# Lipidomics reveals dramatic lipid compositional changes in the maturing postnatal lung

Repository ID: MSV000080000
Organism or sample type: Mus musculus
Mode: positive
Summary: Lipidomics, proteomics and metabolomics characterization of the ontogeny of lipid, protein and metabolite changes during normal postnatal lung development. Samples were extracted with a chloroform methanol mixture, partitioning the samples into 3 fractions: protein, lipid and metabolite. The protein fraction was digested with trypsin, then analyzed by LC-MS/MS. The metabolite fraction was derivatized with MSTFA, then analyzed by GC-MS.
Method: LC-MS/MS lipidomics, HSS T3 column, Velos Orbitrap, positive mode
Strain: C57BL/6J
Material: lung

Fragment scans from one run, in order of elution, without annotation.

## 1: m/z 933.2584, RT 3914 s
<575.583, 15> <601.596, 9> <617.578, 12> <633.566, 14> <634.393, 11> <635.501, 10> <650.589, 22> <676.574, 16> <677.552, 10> <769.896, 12> <869.853, 15> <872.781, 20> <873.731, 15> <887.841, 14> <898.775, 13> <900.809, 20> <914.856, 100> <915.940, 43>

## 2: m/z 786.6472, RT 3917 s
<184.015, 19> <364.259, 6> <392.277, 17> <395.322, 6> <439.333, 6> <440.377, 9> <441.408, 8> <489.387, 37> <491.413, 18> <597.488, 27> <599.513, 20> <751.630, 8> <768.827, 10> <769.633, 100> <770.358, 4>

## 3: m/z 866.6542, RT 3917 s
<183.971, 22> <672.632, 3> <681.541, 6> <725.614, 100> <807.570, 7>

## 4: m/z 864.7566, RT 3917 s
<184.009, 7> <566.524, 4> <567.511, 4> <576.527, 4> <577.557, 6> <590.522, 6> <591.539, 7> <681.623, 12> <723.700, 6> <804.789, 5> <805.630, 100> <806.574, 7> <846.677, 4>

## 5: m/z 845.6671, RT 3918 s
<124.999, 3> <184.072, 100> <185.075, 20> <186.076, 10>

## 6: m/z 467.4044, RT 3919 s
<95.089, 4> <97.030, 4> <109.054, 42> <110.996, 9> <123.013, 19> <137.034, 8> <151.135, 4> <165.133, 8> <183.074, 95> <184.105, 5> <193.097, 9> <201.126, 3> <211.073, 100> <212.056, 5> <449.349, 6> <450.247, 3>

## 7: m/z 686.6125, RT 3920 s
<412.302, 4> <413.349, 3> <439.359, 15> <440.361, 47> <441.347, 50> <467.444, 24> <468.402, 78> <469.355, 100> <469.972, 4> <495.411, 3> <496.449, 13> <497.422, 19>

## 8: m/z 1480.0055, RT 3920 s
<579.803, 11> <601.502, 29> <602.629, 17> <604.441, 55> <760.630, 10> <774.707, 12> <845.790, 10> <851.660, 14> <856.678, 15> <860.462, 9> <873.596, 17> <876.461, 40> <877.467, 94> <878.462, 100> <879.603, 26> <881.750, 12> <883.035, 10> <998.711, 11>

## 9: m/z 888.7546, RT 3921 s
<565.526, 3> <573.542, 7> <575.546, 100> <589.479, 23> <591.540, 61> <601.560, 19> <615.521, 78> <617.514, 9> <747.632, 6> <829.544, 15> <845.618, 7> <853.723, 6> <870.771, 8> <871.712, 20>

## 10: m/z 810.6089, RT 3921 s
<184.007, 26> <293.152, 5> <311.191, 8> <465.394, 100> <489.391, 6> <491.415, 6> <537.425, 7> <539.445, 8> <565.526, 5> <593.447, 5> <621.491, 10> <623.490, 3> <627.612, 4> <669.692, 3> <750.639, 13> <751.554, 27> <793.641, 30>

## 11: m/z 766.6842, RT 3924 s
<184.030, 19> <510.517, 4> <526.261, 3> <538.407, 4> <566.485, 4> <586.636, 3> <594.526, 3> <624.524, 4> <625.581, 100> <642.739, 5> <706.511, 4> <707.550, 4> <723.680, 3> <748.611, 5> <749.524, 7> <766.674, 30>

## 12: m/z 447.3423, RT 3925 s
<99.110, 19> <141.074, 80> <149.052, 8> <289.035, 100> <289.706, 5> <307.165, 36> <431.180, 5>
